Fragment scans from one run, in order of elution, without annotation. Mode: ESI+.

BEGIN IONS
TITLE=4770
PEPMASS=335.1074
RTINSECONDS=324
90.0573 42
132.0824 100
END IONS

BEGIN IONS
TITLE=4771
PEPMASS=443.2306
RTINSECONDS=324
70.0672 11
116.0716 22
117.9659 11
129.1368 11
133.0565 11
181.1058 22
183.0724 11
203.1478 11
213.1327 100
244.1028 11
264.1454 11
272.2326 11
281.0635 11
298.0431 11
304.7206 11
305.0789 11
315.2011 11
322.7636 11
323.0591 11
325.9045 11
335.1046 22
349.2459 11
END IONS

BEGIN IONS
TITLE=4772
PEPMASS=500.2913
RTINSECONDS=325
70.0684 25
105.0167 25
110.9630 25
132.0792 25
146.9608 25
155.0929 50
180.8978 25
184.0053 25
186.8836 25
199.8582 25
219.0264 25
249.0837 25
268.1738 75
270.1821 50
272.1677 25
273.1818 25
284.8506 25
291.0414 25
308.0834 25
321.9234 25
339.2490 100
367.2474 75
END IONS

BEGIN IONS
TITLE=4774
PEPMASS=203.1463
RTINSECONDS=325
43.0199 2
55.0557 4
60.0452 5
70.0660 4
72.0825 36
84.0823 100
98.0658 2
114.0936 64
125.1106 1
143.1222 21
144.1057 5
END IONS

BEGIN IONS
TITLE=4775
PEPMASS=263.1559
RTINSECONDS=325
44.0510 3
90.0573 35
132.0808 100
END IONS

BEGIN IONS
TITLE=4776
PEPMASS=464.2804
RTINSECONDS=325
90.0573 37
132.0808 100
464.2820 3
END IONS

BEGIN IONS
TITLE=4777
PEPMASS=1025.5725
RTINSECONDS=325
172.8502 25
180.1218 25
181.1342 25
194.7828 25
225.9480 25
251.9687 25
262.2712 25
263.1322 25
279.1160 25
289.8271 25
291.3387 25
299.7073 25
301.1128 25
309.2117 25
320.1758 25
329.8770 25
353.1042 25
357.0128 25
362.4156 25
399.3944 25
464.2759 100
821.3984 50
END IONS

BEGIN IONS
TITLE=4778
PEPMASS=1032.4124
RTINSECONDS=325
160.8617 20
170.0403 40
172.0105 20
184.0816 20
188.1441 20
239.0788 20
254.0297 20
263.1573 20
265.2383 20
305.7150 20
322.7636 20
324.7993 20
328.1436 20
423.3207 20
428.0586 80
432.1887 20
450.3405 20
525.3957 100
623.3628 60
639.1743 40
825.4312 40
912.1959 40
END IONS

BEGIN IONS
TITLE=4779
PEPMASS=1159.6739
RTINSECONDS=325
144.9251 20
170.0348 20
171.0166 20
174.0347 20
195.9339 20
215.7546 20
217.9566 20
240.9796 20
261.9004 20
270.9195 20
313.8652 40
327.7058 20
329.3590 20
358.1476 20
370.9247 20
380.0611 20
390.8908 20
394.8575 20
416.2088 40
485.8729 40
897.4551 40
1032.4480 100
END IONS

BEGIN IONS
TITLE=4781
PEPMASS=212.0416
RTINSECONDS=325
45.0350 20
54.9859 20
71.9550 20
80.9762 20
98.9782 100
109.9926 40
119.0691 20
139.8193 20
152.0211 60
152.9182 17
153.1234 17
155.1456 17
156.1414 17
158.0137 17
158.9195 17
162.1657 17
163.0384 17
164.0233 17
165.0598 17
165.8027 17
170.0276 20
199.8345 20
END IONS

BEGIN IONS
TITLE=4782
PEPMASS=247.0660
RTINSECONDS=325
57.0347 4
75.0465 2
80.9750 5
98.9866 100
173.0259 1
END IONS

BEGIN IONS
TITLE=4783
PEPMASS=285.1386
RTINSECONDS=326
80.9762 2
98.9866 29
112.0405 2
136.0529 100
136.9346 2
154.0639 19
173.0277 2
178.0606 1
181.1003 1
192.9690 1
END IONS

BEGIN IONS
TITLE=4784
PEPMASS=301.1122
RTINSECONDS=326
56.9700 4
90.0547 4
114.0682 11
126.0383 14
132.0825 7
136.0512 37
152.0263 61
153.0173 4
154.0674 4
170.0386 100
171.0260 4
177.0588 4
183.1029 4
190.9168 4
194.0403 7
215.8807 4
225.0850 4
239.0920 7
241.0779 4
242.0696 7
256.9637 4
265.0921 7
END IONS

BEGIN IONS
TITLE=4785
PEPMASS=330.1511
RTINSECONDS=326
43.0504 5
57.0347 24
61.0304 14
69.0335 24
71.0186 10
73.0307 100
81.0205 5
85.0309 64
87.0488 5
91.0389 5
97.0304 96
98.9866 10
103.0402 5
109.0337 10
115.0414 50
127.0406 46
133.0518 24
145.0555 24
163.0689 19
170.0404 19
241.0757 10
242.0652 10
END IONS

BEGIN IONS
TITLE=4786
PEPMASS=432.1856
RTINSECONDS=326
152.0245 8
170.0386 100
239.1028 3
265.0806 10
283.0959 6
301.1033 1
END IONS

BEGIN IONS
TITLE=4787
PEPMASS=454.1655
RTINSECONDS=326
152.0297 4
170.0386 41
171.0425 2
174.0145 4
192.0214 100
195.1872 2
206.0305 2
210.0318 2
230.9419 4
237.0645 4
239.1137 2
247.9053 2
261.0779 2
263.0549 4
265.0944 4
268.1694 2
279.0857 4
281.0755 4
283.0912 6
305.0865 4
323.0796 55
362.0040 4
END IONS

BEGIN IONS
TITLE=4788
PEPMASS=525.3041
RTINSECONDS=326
132.0809 100
263.1552 27
END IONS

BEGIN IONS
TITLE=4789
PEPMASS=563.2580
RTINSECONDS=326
132.0809 12
152.0280 1
170.0368 100
263.1530 5
265.0829 7
283.0936 24
301.1057 39
378.1405 12
396.1574 12
414.1674 13
432.1714 3
END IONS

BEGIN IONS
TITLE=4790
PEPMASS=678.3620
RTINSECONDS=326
152.0315 5
154.0639 29
170.0386 53
265.0921 5
283.1007 10
285.1403 100
301.1155 24
306.0249 10
324.0351 10
378.1514 7
396.1714 5
398.0758 12
414.1617 7
416.0916 35
416.2206 12
432.1773 5
437.1083 5
483.8309 5
509.1085 5
511.1559 5
529.1589 20
547.1677 37
END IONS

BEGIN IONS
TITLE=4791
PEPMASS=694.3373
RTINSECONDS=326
41.0285 1
132.0809 2
152.0280 1
170.0386 100
173.0888 1
265.0806 1
283.0936 1
285.1450 3
301.1106 85
302.1137 1
339.0759 1
370.4217 1
378.1487 1
396.1574 4
414.1645 11
416.2263 1
432.1890 35
433.1946 1
470.1359 2
563.2543 8
601.2263 2
694.3366 2
END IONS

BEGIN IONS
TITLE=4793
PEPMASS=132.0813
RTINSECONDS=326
42.0366 1
43.0319 42
44.0520 100
72.0575 1
87.0816 1
90.0587 12
END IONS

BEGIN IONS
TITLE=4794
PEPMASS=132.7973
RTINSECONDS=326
42.0338 1
43.0301 31
44.0501 100
45.0538 64
72.0575 2
87.0580 1
88.0600 2
90.0574 17
91.0604 9
END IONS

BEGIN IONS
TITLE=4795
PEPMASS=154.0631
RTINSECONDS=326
40.9898 29
41.9938 29
42.9159 29
43.0485 29
44.0511 67
45.0529 100
49.9584 29
53.9446 29
63.0271 29
67.0870 29
69.8851 29
70.0426 29
74.9795 29
79.0979 29
80.0519 29
81.9453 29
82.0738 29
87.0803 33
90.0533 33
91.0604 100
95.0417 33
136.0512 33
END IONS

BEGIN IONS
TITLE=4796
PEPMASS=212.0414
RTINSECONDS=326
54.9911 5
70.0414 5
71.0009 5
74.9296 5
77.0946 5
98.9782 100
109.9926 11
116.9911 5
122.0875 5
125.0023 5
126.0304 5
128.1248 5
129.1226 5
129.8262 5
131.9759 5
134.8654 5
136.1709 5
137.0711 5
141.0901 5
152.0159 16
160.2066 11
170.0294 5
END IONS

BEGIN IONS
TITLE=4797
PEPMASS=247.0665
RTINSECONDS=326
57.0347 3
75.0452 1
80.9750 3
98.9866 100
173.0259 1
END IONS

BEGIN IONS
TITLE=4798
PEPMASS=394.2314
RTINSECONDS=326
47.0305 1
57.0368 2
75.0452 2
80.9762 5
90.0560 2
98.9866 100
122.9306 1
132.0825 29
148.9610 1
155.0108 1
165.0923 1
173.0296 2
263.1575 1
269.0562 1
281.6978 1
287.0705 1
333.9199 1
347.4023 1
379.6779 1
386.1404 1
END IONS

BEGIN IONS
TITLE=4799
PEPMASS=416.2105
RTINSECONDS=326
129.0651 2
132.0760 2
136.0545 33
152.0280 5
154.0639 100
170.0331 10
197.1418 2
223.1263 9
231.9832 2
249.1038 3
250.0007 19
267.1187 4
285.1331 2
306.0298 5
324.0351 3
END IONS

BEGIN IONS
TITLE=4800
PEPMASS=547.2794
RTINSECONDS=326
92.0838 2
132.0841 4
136.0529 17
154.0604 100
170.0368 43
189.9839 2
223.1221 8
249.1105 6
250.0074 4
267.1095 27
268.0267 2
283.1007 2
285.1237 75
306.0249 27
324.0351 34
362.1725 11
380.1682 12
395.8582 4
398.0786 11
398.1992 11
416.0715 6
416.1919 8
END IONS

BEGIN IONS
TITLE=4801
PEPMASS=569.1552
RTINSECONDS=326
75.9305 3
132.0874 3
136.0496 3
154.0674 7
170.0368 10
214.9649 7
250.0030 7
267.1164 7
285.1474 14
306.0323 7
307.0091 100
307.1223 14
322.9810 14
324.0301 7
328.0140 10
346.0180 33
362.1671 7
380.1819 7
384.9318 10
398.1964 7
420.0628 10
438.0667 23
END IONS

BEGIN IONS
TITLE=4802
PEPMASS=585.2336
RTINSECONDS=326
93.9556 4
132.0777 4
152.0817 4
170.0313 4
192.0175 18
230.9355 4
302.0136 4
305.0742 4
307.0042 14
322.9861 100
331.7483 4
343.9741 4
346.0154 4
361.9986 71
379.9901 4
380.4149 3
381.4407 3
418.1524 4
436.1569 7
438.0932 4
454.0406 18
454.1574 18
END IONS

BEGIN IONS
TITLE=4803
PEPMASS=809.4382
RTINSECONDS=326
87.8808 3
121.9214 3
132.0793 6
136.0529 3
154.0639 3
170.0386 6
250.8347 3
263.1575 3
285.0240 3
285.1379 39
287.0229 3
300.9472 3
301.1350 6
323.0947 6
416.1002 15
416.2148 100
500.2181 6
511.1336 6
529.1459 6
547.1710 15
547.2795 29
678.2480 12
END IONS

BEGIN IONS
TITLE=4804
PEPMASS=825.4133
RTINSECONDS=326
170.0368 13
285.1355 2
301.1130 25
414.1759 1
416.1976 2
432.1861 100
545.2463 1
563.2543 23
694.3292 2
695.3405 1
809.5081 1
END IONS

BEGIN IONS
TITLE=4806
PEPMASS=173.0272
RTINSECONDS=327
40.9610 22
44.0314 4
57.0336 13
66.9166 4
68.0550 4
70.0660 100
72.0849 9
76.0382 4
77.0107 4
80.9761 30
83.0481 4
96.8629 4
98.9879 28
105.0037 4
106.0258 4
110.0648 4
112.9242 13
113.9931 4
116.0762 4
122.9694 4
131.1553 4
136.9805 4
END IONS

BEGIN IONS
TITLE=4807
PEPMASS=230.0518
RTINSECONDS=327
41.0393 2
41.9063 2
44.0501 6
54.9880 6
56.9636 4
72.0467 6
74.0937 2
80.9774 4
82.9956 4
86.0733 4
97.9948 4
98.9781 100
99.0928 8
100.0801 41
109.9940 4
114.0726 10
126.0414 10
132.0808 4
152.0209 27
170.0311 6
184.0091 6
212.0466 8
END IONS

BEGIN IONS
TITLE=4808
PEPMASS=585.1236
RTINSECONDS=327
56.9657 4
98.9767 8
114.8740 4
132.0808 11
138.9167 4
152.0123 8
154.0568 4
155.9306 4
170.0476 4
179.0821 4
192.0192 19
222.1741 4
243.7581 4
322.9757 100
323.0868 97
343.9842 8
362.0010 43
436.1653 8
454.0491 11
454.1659 15
493.0613 15
496.0804 8
END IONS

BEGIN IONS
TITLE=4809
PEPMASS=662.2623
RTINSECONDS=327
132.0808 26
154.0655 50
170.0403 35
181.1871 18
269.0513 18
285.1353 44
306.0418 18
322.9782 26
323.0868 35
382.0966 70
398.0810 18
400.1137 100
415.0569 18
416.0826 35
416.2058 18
428.2097 18
439.0287 18
454.1510 18
493.1143 18
495.1606 44
513.1813 44
531.1938 65
END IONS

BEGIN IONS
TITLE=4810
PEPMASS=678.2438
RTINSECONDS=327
132.0791 5
136.0511 3
154.0638 12
158.2080 2
158.8680 2
170.0348 26
176.0297 2
249.9983 3
285.1400 100
301.1201 3
306.0295 3
324.0424 11
380.1733 3
398.0810 10
400.1109 3
416.0912 30
416.2231 23
511.1363 3
513.1941 3
529.1584 20
547.1639 28
547.2921 3
END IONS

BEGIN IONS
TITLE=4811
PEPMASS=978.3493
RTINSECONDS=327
154.0603 12
170.0385 12
173.1995 6
191.7817 6
191.8888 6
194.8946 6
198.9294 12
203.2199 6
228.7918 6
285.1329 18
331.0802 12
369.2727 12
471.3491 12
585.1252 30
585.2510 12
691.1844 12
716.2024 30
763.4081 12
798.2747 12
847.3007 12
969.6707 12
978.3638 100
END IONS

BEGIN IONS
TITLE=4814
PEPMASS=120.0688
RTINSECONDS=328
46.0297 2
56.0508 100
57.0346 14
58.0656 2
74.0622 20
102.0935 2
END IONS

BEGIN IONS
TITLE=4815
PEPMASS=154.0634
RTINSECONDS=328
40.9619 2
42.0429 4
43.0199 4
44.0501 4
45.0396 2
46.0306 2
56.0518 100
57.0368 11
58.0656 4
68.0294 4
70.0401 11
70.9428 4
74.0610 40
84.0461 4
94.0645 4
95.0361 7
102.0921 9
108.0555 7
112.0611 13
118.0665 4
136.0527 16
137.0610 11
END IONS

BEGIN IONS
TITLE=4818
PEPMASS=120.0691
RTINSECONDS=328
46.0297 2
56.0508 100
57.0357 15
74.0622 18
END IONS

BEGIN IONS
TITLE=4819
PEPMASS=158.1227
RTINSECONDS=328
46.0287 1
56.0508 100
57.0336 12
58.0677 7
71.0541 2
74.0622 33
82.9994 1
84.0835 7
85.0891 2
98.1005 1
102.0964 1
116.0791 1
140.1168 1
158.1213 8
END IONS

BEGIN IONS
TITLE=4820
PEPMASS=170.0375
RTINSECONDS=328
54.0334 9
55.0432 4
56.0508 9
57.0548 4
58.0656 4
66.0389 4
67.0431 4
68.0515 13
72.0801 4
81.0469 9
82.0712 4
83.0634 38
84.0809 13
93.0613 9
95.0704 4
96.0664 22
97.0787 17
109.0805 9
110.0750 9
124.0924 100
128.0753 9
152.0832 9
END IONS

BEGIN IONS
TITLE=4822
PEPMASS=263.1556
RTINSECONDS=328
44.0510 3
90.0572 33
132.0807 100
END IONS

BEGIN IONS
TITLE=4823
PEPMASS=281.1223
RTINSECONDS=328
90.0572 26
120.0878 2
132.0807 100
138.1012 1
138.9713 4
END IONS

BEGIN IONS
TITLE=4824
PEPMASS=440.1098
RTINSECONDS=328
85.1020 1
85.9846 1
112.0388 1
114.0290 1
120.0062 4
153.9782 3
164.0320 43
175.9681 3
177.0435 3
180.0104 3
211.0082 7
219.9945 4
232.9943 45
251.0035 18
255.0318 15
277.0207 100
295.0323 4
299.0652 3
308.0240 27
321.0488 75
352.0536 23
396.0869 18
END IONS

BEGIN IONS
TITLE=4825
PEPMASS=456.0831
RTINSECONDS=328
85.8856 7
135.9806 7
164.0356 11
180.0104 7
192.0269 7
232.9879 11
235.9640 14
244.1707 28
248.9615 31
251.0013 14
255.0318 7
266.9736 7
277.0254 14
292.9912 100
308.0363 7
310.9984 7
321.0639 7
324.0018 7
337.0186 42
352.0721 7
368.0340 14
396.0562 7
END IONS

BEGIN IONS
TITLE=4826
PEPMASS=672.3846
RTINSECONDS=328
200.1582 10
233.0908 10
240.1184 10
243.1068 20
244.1685 10
248.9637 10
251.9730 10
258.1226 20
260.1428 10
275.0524 10
292.9912 20
302.2086 10
318.2523 10
371.1708 98
430.2826 20
442.2322 20
446.1330 20
470.2389 100
531.2842 20
541.2918 40
566.1323 20
610.1662 40
END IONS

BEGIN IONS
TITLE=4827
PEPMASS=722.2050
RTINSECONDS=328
86.0785 1
164.0410 3
180.0142 1
195.9888 1
281.8272 1
305.0860 3
306.0466 1
325.8942 3
329.9967 3
371.1708 3
396.0729 3
440.1246 7
446.1300 3
462.0858 7
471.0590 3
484.0682 9
515.0803 4
559.1053 11
563.4470 3
581.1577 21
603.1360 100
722.1983 28
END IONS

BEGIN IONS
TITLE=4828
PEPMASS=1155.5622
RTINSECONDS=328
258.9790 11
270.1126 11
369.8101 11
418.0455 11
440.1157 34
445.0294 11
446.1212 11
476.0317 11
477.0011 11
515.0612 11
548.7065 11
559.1120 22
565.4838 11
581.1577 45
603.1291 87
603.9991 11
722.1983 22
722.3456 22
845.1948 11
866.9216 11
1094.6483 22
1155.5518 100
END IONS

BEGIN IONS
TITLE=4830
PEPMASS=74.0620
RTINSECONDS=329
41.0312 10
42.0110 10
42.3250 5
43.0190 15
44.0520 15
44.6726 5
45.0359 27
46.0316 5
53.0155 15
54.0065 5
54.9078 4
55.7042 5
55.8868 10
56.0529 65
56.2235 4
56.4936 4
56.7294 4
56.9212 5
57.0357 100
57.5986 4
59.0388 10
66.3694 5
END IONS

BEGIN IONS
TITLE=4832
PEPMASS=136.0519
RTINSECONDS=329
43.0725 21
44.0054 25
53.9993 21
56.0508 100
57.0113 21
58.0688 50
61.9262 21
62.0878 21
62.9167 21
65.0411 50
67.0317 50
69.0148 21
70.0355 21
75.1049 21
75.9733 21
77.0428 50
91.0603 50
92.0217 50
95.0622 50
107.0514 25
109.0131 100
119.0398 75
END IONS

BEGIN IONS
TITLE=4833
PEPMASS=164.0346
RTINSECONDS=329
62.9836 100
120.0093 2
END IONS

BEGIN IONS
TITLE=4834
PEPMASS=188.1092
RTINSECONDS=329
41.0393 1
42.0347 3
56.0498 4
59.0626 2
60.0474 3
62.9824 2
83.0622 2
84.0462 100
85.0295 5
97.0774 3
99.0564 2
101.0738 3
102.0581 2
111.0563 1
130.0536 11
171.0792 1
END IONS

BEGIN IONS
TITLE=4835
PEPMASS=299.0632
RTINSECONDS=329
59.0604 1
83.0622 1
84.0449 29
85.0282 2
91.0791 1
97.0774 1
100.0211 2
101.0681 1
102.0595 2
125.0776 1
130.0520 3
153.9836 100
164.9911 1
171.0828 2
171.9903 2
180.0011 2
188.1133 1
192.9942 12
211.0084 34
229.0130 1
255.0230 1
END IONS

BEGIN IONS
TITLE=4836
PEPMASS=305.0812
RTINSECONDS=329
62.9824 5
120.0063 28
164.0357 100
END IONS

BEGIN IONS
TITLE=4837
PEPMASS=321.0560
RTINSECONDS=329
62.9836 5
78.9566 1
120.0063 35
135.9774 4
164.0339 100
173.0424 2
175.9682 3
180.0068 39
201.9638 1
233.0009 1
END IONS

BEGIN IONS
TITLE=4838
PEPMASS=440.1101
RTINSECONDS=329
120.0078 7
135.9807 2
164.0321 19
175.9645 7
180.0087 10
184.0606 2
192.9923 2
203.9679 2
211.0084 12
217.0612 5
219.9946 2
230.9567 2
232.9923 43
251.0015 20
254.0925 2
255.0298 7
277.0209 100
295.0373 5
308.0341 25
321.0541 44
352.0566 37
396.0844 29
END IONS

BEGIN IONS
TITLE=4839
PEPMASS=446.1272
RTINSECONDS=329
120.0063 5
164.0357 100
261.0505 1
305.0789 18
446.1274 1
END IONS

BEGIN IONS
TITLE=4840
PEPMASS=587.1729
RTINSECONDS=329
120.0032 1
164.0339 24
305.0814 24
446.1274 100
587.1703 3
END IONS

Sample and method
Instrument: ABI Sciex 6600 TripleTOF
Run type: pooled QC
Sample: treatment: quality control; sample source: MCF-7 cell; chromatography: Reversed phase; ACQUITY UPLC BEH Amide (100 x 2.1mm,1.7um); material: Breast cancer cells
Project: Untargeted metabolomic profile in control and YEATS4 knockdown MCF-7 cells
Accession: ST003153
